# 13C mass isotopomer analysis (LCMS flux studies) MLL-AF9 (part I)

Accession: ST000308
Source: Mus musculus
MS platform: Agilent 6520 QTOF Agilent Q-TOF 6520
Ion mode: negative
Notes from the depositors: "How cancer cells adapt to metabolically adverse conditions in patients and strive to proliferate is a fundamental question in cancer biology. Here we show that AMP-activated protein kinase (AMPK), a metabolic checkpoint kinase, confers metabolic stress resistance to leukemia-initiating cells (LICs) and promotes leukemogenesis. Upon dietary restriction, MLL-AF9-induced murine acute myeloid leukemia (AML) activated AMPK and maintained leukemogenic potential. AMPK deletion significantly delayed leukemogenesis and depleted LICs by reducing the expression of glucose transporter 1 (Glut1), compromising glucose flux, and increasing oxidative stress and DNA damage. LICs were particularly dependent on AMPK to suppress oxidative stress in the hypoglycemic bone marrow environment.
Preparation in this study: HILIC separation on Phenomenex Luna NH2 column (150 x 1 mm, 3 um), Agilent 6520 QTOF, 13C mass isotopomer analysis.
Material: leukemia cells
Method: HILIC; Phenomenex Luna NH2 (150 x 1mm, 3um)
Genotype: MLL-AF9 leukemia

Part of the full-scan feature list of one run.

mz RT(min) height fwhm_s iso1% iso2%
618.084 15.41 2.3e3 10 - -
917.923 15.41 2.0e3 10 66 -
619.088 15.41 1.8e3 8 - -
476.064 15.41 1.5e3 10 - -
620.092 15.41 1.4e3 10 64 -
111.018 15.41 1.4e3 9 - -
326.036 15.41 1.2e3 9 - -
591.042 15.42 5.5e3 8 51 47
537.043 15.42 4.7e3 7 35 -
127.075 15.42 4.3e3 6 - -
524.047 15.42 3.5e3 8 43 -
283.024 15.42 2.9e3 7 - -
587.028 15.42 2.3e3 9 60 -
526.054 15.42 1.7e3 5 45 70
284.030 15.42 1.6e3 4 - -
310.983 15.42 1.5e3 5 - -
647.026 15.42 1.5e3 9 - -
158.923 15.42 1.5e3 11 - -
687.007 15.44 3.4e3 5 - -
327.982 15.44 3.0e3 8 - -
645.029 15.44 2.2e3 9 - -
671.029 15.44 2.2e3 8 61 56
146.044 15.44 2.1e3 17 - -
605.010 15.44 1.9e3 10 - -
250.989 15.44 1.9e3 9 - -
1135.113 15.44 1.5e3 6 71 78
455.030 15.44 1.5e3 10 39 -
329.985 15.44 1.4e3 8 - -
214.968 15.44 1.4e3 10 - -
575.056 15.44 1.3e3 9 - -
194.926 15.46 4.0e3 6 - -
328.976 15.46 3.3e3 5 - -
212.962 15.46 3.1e3 8 - -
216.908 15.46 3.0e3 7 - -
689.013 15.46 1.7e3 4 - -
156.928 15.47 2.9e3 6 - -
304.062 15.47 2.5e3 11 - -
388.002 15.47 1.4e3 6 - -
358.998 15.49 4.6e3 10 22 -
302.057 15.49 3.4e3 10 - -
523.052 15.49 2.4e3 5 - -
78.959 15.49 1.7e3 15 - -
398.018 15.49 1.4e3 6 - -
319.044 15.51 5.2e3 11 - -
358.994 15.51 5.0e3 7 - -
252.916 15.51 5.0e3 5 - -
356.991 15.51 3.3e3 7 26 -
207.068 15.51 2.9e3 165 - -
232.022 15.51 2.8e3 11 - -
243.025 15.51 2.6e3 6 - -
349.056 15.51 2.3e3 6 - -
419.016 15.51 2.2e3 4 - -
401.026 15.51 1.5e3 10 - -
306.989 15.51 1.5e3 10 - -
417.012 15.51 1.3e3 6 - -
404.041 15.52 5.9e3 11 33 -
302.052 15.52 3.2e3 18 - -
233.026 15.52 2.8e3 9 - -
173.103 15.52 1.8e3 52 - -
491.046 15.52 1.4e3 6 - -
346.993 15.52 1.4e3 8 - -
367.006 15.52 1.3e3 9 - -
287.953 15.54 6.2e3 6 - -
255.232 15.54 4.0e3 412 - -
321.048 15.54 3.7e3 4 - -
366.929 15.54 2.2e3 5 - -
286.969 15.54 2.1e3 9 - -
188.963 15.54 1.9e3 7 - -
339.006 15.54 1.9e3 6 - -
168.990 15.54 1.7e3 17 - -
197.957 15.54 1.5e3 10 - -
192.964 15.54 1.4e3 9 - -
465.166 15.54 1.3e3 6 - -
336.999 15.54 1.3e3 10 - -
675.315 15.56 3.1e3 9 78 -
198.998 15.56 2.3e3 11 - -
635.250 15.56 1.6e3 16 - -
320.990 15.56 1.6e3 11 - -
318.987 15.57 3.6e3 8 - -
262.033 15.57 3.3e3 8 - -
259.920 15.57 3.0e3 16 - -
1173.576 15.57 1.9e3 8 75 -
143.048 15.57 1.4e3 11 - -
1172.585 15.57 1.3e3 7 - -
711.315 15.59 1.7e3 9 84 -
782.047 15.59 1.5e3 7 164 -
235.179 15.59 1.4e3 16 - -
470.142 15.61 2.3e3 7 - -
314.906 15.61 1.4e3 14 - -
276.087 15.61 1.4e3 6 - -
1123.046 15.61 1.3e3 9 155 -
719.348 15.62 4.8e3 7 112 -
400.021 15.62 2.7e3 8 - -
338.065 15.62 2.4e3 8 - -
748.355 15.62 1.8e3 9 119 -
444.129 15.62 1.5e3 19 - -
645.096 15.62 1.4e3 6 - -
380.002 15.64 4.9e3 7 - -
241.057 15.64 4.0e3 6 - -
409.076 15.64 2.7e3 5 - -
354.046 15.64 2.6e3 5 - -
431.058 15.64 2.0e3 9 - -
318.078 15.64 2.0e3 10 - -
141.017 15.64 1.4e3 9 - -
477.074 15.64 1.3e3 7 - -
646.083 15.66 2.8e3 6 - -
200.985 15.66 1.7e3 5 - -
210.930 15.66 1.5e3 15 - -
132.029 15.66 1.3e3 11 - -
380.986 15.67 6.0e3 7 - -
165.019 15.67 3.5e3 7 - -
285.098 15.67 1.4e3 17 - -
543.096 15.67 1.3e3 8 - -
478.982 15.69 3.7e3 8 44 37
651.082 15.69 3.1e3 8 58 -
669.102 15.69 2.9e3 7 - -
427.022 15.69 1.6e3 6 - -
382.991 15.71 6.0e3 9 41 -
630.111 15.71 3.7e3 8 51 32
280.023 15.71 3.5e3 8 27 -
650.074 15.71 3.4e3 6 - -
493.023 15.71 2.2e3 9 32 -
330.060 15.71 2.2e3 6 - -
720.155 15.71 2.1e3 5 - -
495.033 15.71 1.7e3 7 - -
150.979 15.72 2.6e3 11 - -
672.209 15.72 1.8e3 5 - -
609.767 15.72 1.6e3 11 72 -
730.057 15.72 1.3e3 6 - -
211.000 15.74 5.6e3 11 24 18
653.136 15.74 4.3e3 7 41 31
692.073 15.74 2.6e3 7 - -
516.051 15.74 2.4e3 8 - -
243.061 15.74 1.7e3 9 - -
263.006 15.74 1.6e3 17 - -
291.083 15.74 1.6e3 9 - -
502.009 15.76 4.0e3 8 41 31
1019.249 15.76 2.7e3 8 - -
428.048 15.76 2.4e3 8 - -
518.060 15.76 2.0e3 9 - -
450.028 15.76 2.0e3 9 31 -
731.073 15.76 1.7e3 7 45 37
719.111 15.76 1.6e3 7 - -
1040.179 15.76 1.4e3 5 - -
461.970 15.76 1.4e3 9 - -
517.062 15.76 1.3e3 4 - -
715.098 15.77 6.0e3 7 51 38
134.046 15.77 5.2e3 11 - -
421.986 15.77 1.8e3 10 - -
461.974 15.77 1.5e3 14 - -
171.138 15.77 1.4e3 102 - -
509.120 15.79 4.6e3 10 47 -
419.986 15.79 3.0e3 9 - -
408.024 15.79 2.7e3 11 - -
285.098 15.79 1.3e3 20 - -
115.003 15.81 5.1e3 9 - -
465.159 15.81 1.2e3 32 - -
148.991 15.82 2.0e3 7 - -
948.400 15.84 5.6e3 9 60 23
668.789 15.84 3.7e3 8 57 -
120.013 15.84 2.8e3 11 - -
238.021 15.84 2.6e3 7 - -
423.025 15.84 1.8e3 9 - -
601.322 15.87 2.1e3 8 53 -
328.055 15.87 2.1e3 22 - -
1104.548 15.89 1.8e3 7 71 -
916.397 15.89 1.3e3 7 - -
458.181 15.91 5.5e3 6 34 -
274.053 15.91 2.3e3 11 - -
271.156 15.91 1.7e3 41 - -
331.100 15.91 1.4e3 20 - -
329.086 15.91 1.3e3 18 - -
519.108 15.92 3.2e3 19 45 62
85.029 15.92 2.6e3 8 - -
487.281 15.92 2.5e3 20 - -
132.867 15.92 2.3e3 50 - -
331.919 15.92 1.8e3 18 - -
503.271 15.92 1.5e3 22 - -
444.237 15.92 1.3e3 18 - -
845.357 15.94 2.5e3 9 44 -
817.375 15.94 1.7e3 10 - -
195.030 15.94 1.6e3 46 - -
501.255 15.94 1.4e3 6 - -
272.020 15.94 1.3e3 8 - -
257.923 15.96 5.0e3 21 - -
312.906 15.96 4.1e3 13 - -
249.031 15.96 3.7e3 13 - -
332.915 15.96 3.1e3 21 - -
1015.438 15.96 2.6e3 9 66 -
345.088 15.96 2.4e3 17 - -
122.906 15.96 1.6e3 10 - -
507.215 15.96 1.5e3 10 54 -
529.283 15.96 1.3e3 32 - -
517.256 15.96 1.3e3 10 - -
330.917 15.97 5.6e3 23 - -
208.933 15.97 5.2e3 22 - -
592.088 15.97 3.0e3 8 47 -
210.931 15.97 2.6e3 18 - -
314.906 15.97 2.0e3 10 - -
818.388 15.97 1.8e3 6 - -
